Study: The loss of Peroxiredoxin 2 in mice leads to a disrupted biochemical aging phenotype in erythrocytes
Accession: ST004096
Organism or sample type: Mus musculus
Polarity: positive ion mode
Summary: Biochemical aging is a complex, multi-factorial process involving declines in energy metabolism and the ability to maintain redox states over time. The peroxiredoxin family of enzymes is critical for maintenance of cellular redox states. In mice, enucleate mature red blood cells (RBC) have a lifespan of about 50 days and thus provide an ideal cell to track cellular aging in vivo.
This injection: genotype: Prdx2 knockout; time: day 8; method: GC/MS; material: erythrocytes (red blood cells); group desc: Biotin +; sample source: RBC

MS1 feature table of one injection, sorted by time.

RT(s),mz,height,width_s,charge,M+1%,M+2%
656,206.6,1.5e5,1,-,-,-
657,74.0,6.5e4,2,-,-,-
657,217.2,7.7e4,1,-,-,-
658,145.8,6.0e4,2,-,-,-
658,204.2,6.0e4,1,-,-,-
658,149.1,1.9e5,1,1,9,-
658,96.1,6.3e4,3,-,-,-
658,148.0,6.2e4,2,-,-,-
658,146.4,6.8e4,3,-,-,-
659,133.0,7.7e4,3,-,-,-
659,72.5,6.8e4,4,-,-,-
660,191.1,8.8e4,4,-,-,-
660,205.4,6.2e4,2,-,-,-
660,209.1,1.1e5,6,-,-,-
662,205.9,7.5e4,2,-,-,-
662,66.1,6.5e4,2,-,-,-
662,97.2,5.9e4,2,-,-,-
663,149.1,5.9e4,3,-,-,-
664,72.4,8.1e4,2,-,-,-
665,206.6,1.6e5,1,-,-,-
666,131.2,7.2e4,1,-,-,-
667,209.3,7.9e4,2,-,-,-
667,218.2,6.9e4,1,-,-,-
667,217.1,1.9e5,1,-,-,-
667,208.1,1.5e5,3,-,-,-
668,96.0,9.6e4,1,-,-,-
668,73.4,1.3e5,2,-,-,-
668,74.2,6.6e4,3,-,-,-
668,146.6,1.2e5,1,-,-,-
669,206.0,6.3e4,1,-,-,-
670,133.2,6.6e4,3,-,-,-
670,74.0,6.4e4,2,-,-,-
671,66.2,5.7e4,2,-,-,-
671,206.4,1.2e5,2,-,-,-
672,191.1,1.1e5,6,-,-,-
673,243.0,6.5e4,1,-,-,-
673,299.0,8.9e4,2,-,-,-
673,133.1,8.2e4,3,-,-,-
673,205.8,7.9e4,3,-,-,-
673,206.3,1.0e5,2,-,-,-
673,209.2,7.6e4,4,-,-,-
674,74.7,1.4e5,2,-,-,-
674,191.3,6.3e4,1,-,-,-
674,68.9,5.7e4,1,-,-,-
675,146.3,7.0e4,1,-,-,-
676,149.1,6.1e4,2,-,-,-
678,55.0,6.6e4,2,-,-,-
679,74.6,8.2e4,2,-,-,-
679,282.5,7.0e4,1,-,-,-
680,281.1,1.0e5,6,-,-,-
680,148.1,7.4e4,3,-,-,-
680,95.8,6.1e4,2,-,-,-
681,206.3,8.1e4,3,-,-,-
681,96.1,7.5e4,3,-,-,-
681,285.3,7.8e4,1,-,-,-
681,130.2,1.6e5,1,-,-,-
681,299.2,1.1e5,3,-,-,-
681,114.9,9.5e4,1,-,-,-
681,59.1,9.4e4,1,-,-,-
681,269.3,8.8e4,1,-,-,-
681,143.1,8.5e4,1,-,-,-
681,311.5,8.4e4,2,-,-,-
681,81.2,8.2e4,1,-,-,-
681,56.0,7.3e4,1,-,-,-
681,191.1,7.2e4,5,-,-,-
681,70.3,6.8e4,2,-,-,-
681,98.1,6.3e4,1,-,-,-
681,283.1,6.0e4,3,-,-,-
681,57.1,2.2e5,1,-,-,-
681,69.1,2.1e5,1,-,-,-
681,133.1,2.0e5,1,-,-,-
681,72.1,1.6e5,1,-,-,-
681,201.3,1.2e5,1,-,-,-
681,83.1,1.1e5,1,-,-,-
681,227.1,9.1e4,1,-,-,-
681,61.1,8.7e4,1,-,-,-
681,95.1,8.2e4,1,-,-,-
681,71.3,7.9e4,1,-,-,-
681,128.3,7.6e4,1,-,-,-
681,54.0,6.3e4,2,-,-,-
681,89.1,6.3e4,1,-,-,-
681,309.1,6.2e4,1,-,-,-
681,97.2,5.8e4,1,-,-,-
682,205.5,6.4e4,2,-,-,-
682,58.2,6.1e4,2,-,-,-
682,208.1,1.7e5,4,-,-,-
683,193.2,5.9e4,1,-,-,-
684,149.2,6.0e4,1,-,-,-
684,76.0,6.2e4,1,-,-,-
685,133.2,8.6e4,2,-,-,-
685,206.6,2.5e5,3,-,-,-
685,69.1,8.5e4,1,-,-,-
686,72.7,2.0e5,1,-,-,-
687,72.1,7.0e4,1,-,-,-
687,355.1,6.3e4,1,-,-,-
687,76.3,6.0e4,2,-,-,-
690,206.4,9.0e4,1,-,-,-
691,209.2,8.2e4,5,-,-,-
692,146.3,8.4e4,5,-,-,-
692,93.1,6.6e4,3,-,-,-
692,205.5,6.1e4,2,-,-,-
692,77.2,7.3e4,2,-,-,-
692,318.3,2.0e5,1,1,19,-
692,265.1,1.4e5,1,-,-,-
692,72.1,8.9e4,1,-,-,-
692,96.1,7.1e4,2,-,-,-
692,306.2,2.1e5,1,1,30,19
692,204.1,1.4e5,1,-,-,-
692,133.0,1.0e5,2,-,-,-
692,221.2,9.0e4,2,1,20,-
692,129.1,8.7e4,2,-,-,-
692,319.1,8.3e4,1,-,-,-
692,149.2,6.4e4,2,-,-,-
693,299.2,1.3e5,4,-,-,-
694,206.4,1.2e5,4,-,-,-
697,103.0,1.1e5,1,-,-,-
697,67.1,9.3e4,1,-,-,-
697,65.2,7.7e4,1,-,-,-
697,97.4,6.4e4,1,-,-,-
697,71.1,2.5e5,1,-,-,-
697,78.0,2.5e5,1,-,-,-
697,77.1,2.0e5,1,-,-,-
697,89.8,1.9e5,1,-,-,-
697,104.0,1.8e5,1,-,-,-
697,69.1,1.6e5,1,-,-,-
697,79.0,1.5e5,1,1,12,-
697,117.1,1.5e5,1,-,-,-
697,106.2,1.5e5,1,-,-,-
697,119.2,1.4e5,1,-,-,-
697,134.2,1.3e5,1,1,18,7
697,56.1,1.1e5,1,-,-,-
697,70.2,1.1e5,2,-,-,-
697,88.9,1.1e5,1,-,-,-
697,104.4,1.0e5,1,-,-,-
697,115.1,1.0e5,1,-,-,-
697,85.1,1.0e5,1,-,-,-
697,83.1,8.4e4,2,-,-,-
697,54.3,7.5e4,1,-,-,-
697,272.5,7.2e4,1,-,-,-
697,148.1,7.1e4,1,-,-,-
697,74.1,1.0e5,3,-,-,-
697,217.1,1.0e5,1,-,-,-
697,131.2,7.0e4,2,-,-,-
697,66.1,6.5e4,2,-,-,-
697,116.3,6.1e4,2,-,-,-
698,217.3,6.9e4,1,-,-,-
698,132.2,6.3e4,2,-,-,-
698,206.0,7.2e4,3,-,-,-
700,74.7,9.6e4,3,-,-,-
700,72.2,6.8e4,4,-,-,-
700,190.9,7.6e4,2,-,-,-
701,146.5,7.4e4,1,-,-,-
702,314.1,6.9e4,2,-,-,-
703,193.1,6.4e4,2,-,-,-
703,221.2,7.2e4,2,-,-,-
703,148.1,6.6e4,3,-,-,-
703,69.1,5.9e4,3,-,-,-
704,74.1,6.5e4,2,-,-,-
704,209.0,9.5e4,1,-,-,-
704,96.3,6.5e4,1,-,-,-
705,192.1,5.8e4,1,-,-,-
705,72.3,6.3e4,7,-,-,-
706,281.0,1.2e5,1,-,-,-
707,147.3,2.0e5,2,-,-,-
707,132.5,6.2e4,1,-,-,-
707,193.1,6.3e4,2,-,-,-
708,211.1,6.7e4,1,-,-,-
708,283.2,5.8e4,2,-,-,-
709,76.0,5.8e4,4,-,-,-
709,327.4,9.6e4,2,-,-,-
710,131.1,7.6e4,2,-,-,-
711,206.4,8.7e4,3,-,-,-
713,149.1,6.4e4,2,-,-,-
714,281.2,8.1e4,4,-,-,-
715,209.3,6.0e4,1,-,-,-
715,209.1,9.2e4,4,-,-,-
715,96.2,6.3e4,2,-,-,-
715,285.1,1.3e5,1,1,12,-
715,77.0,1.3e5,3,-,-,-
715,269.1,9.9e4,1,-,-,-
715,253.2,9.8e4,1,-,-,-
715,145.8,7.7e4,1,-,-,-
715,135.1,7.6e4,1,-,-,-
715,386.3,6.7e4,1,-,-,-
715,217.3,6.2e4,1,-,-,-
715,385.1,6.1e4,1,-,-,-
715,205.2,6.1e4,3,-,-,-
715,341.2,6.0e4,1,-,-,-
716,315.2,2.2e5,1,-,-,-
716,133.0,1.5e5,1,-,-,-
716,314.3,1.3e5,1,-,-,-
716,72.2,1.2e5,3,-,-,-
716,313.4,1.2e5,1,-,-,-
716,369.2,1.1e5,1,1,34,-
716,148.1,9.3e4,1,-,-,-
716,210.4,8.7e4,1,-,-,-
716,225.3,7.9e4,1,-,-,-
716,267.1,6.9e4,1,-,-,-
716,77.2,6.4e4,3,-,-,-
716,71.1,5.9e4,1,-,-,-
